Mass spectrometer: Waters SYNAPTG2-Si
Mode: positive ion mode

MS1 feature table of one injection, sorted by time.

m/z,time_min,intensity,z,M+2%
77.038,8.45,3.8e3,-,-
245.078,8.45,3.6e3,-,-
103.054,8.45,3.1e3,-,-
387.734,8.45,2.8e3,-,-
447.289,8.45,2.8e3,-,-
173.095,8.45,1.6e3,-,-
339.180,8.47,9.9e3,-,-
265.109,8.47,8.5e3,-,-
235.170,8.47,5.0e3,-,-
316.286,8.47,5.0e3,-,-
442.338,8.47,3.7e3,-,-
223.130,8.47,3.4e3,-,-
326.199,8.47,2.3e3,-,-
437.249,8.47,2.3e3,-,-
379.211,8.47,2.3e3,-,-
93.070,8.47,2.0e3,-,-
79.054,8.47,1.9e3,-,-
249.113,8.47,1.9e3,-,-
351.173,8.47,1.8e3,-,-
468.282,8.47,1.6e3,-,-
327.010,8.48,1.1e4,-,-
221.154,8.48,1.1e4,-,-
213.147,8.48,1.0e4,-,-
308.188,8.48,9.1e3,-,-
415.178,8.48,5.3e3,-,-
335.186,8.48,4.0e3,-,-
385.169,8.48,4.0e3,-,-
265.144,8.48,3.2e3,-,-
505.271,8.48,2.8e3,-,-
211.133,8.48,2.6e3,-,-
191.106,8.48,2.5e3,-,-
305.170,8.48,2.3e3,-,-
183.101,8.48,2.2e3,-,-
463.264,8.48,1.9e3,-,-
285.169,8.48,1.9e3,-,-
498.184,8.50,9.8e3,-,-
225.148,8.50,8.0e3,-,-
497.188,8.50,6.6e3,-,-
293.175,8.50,5.9e3,-,-
128.061,8.50,5.3e3,-,-
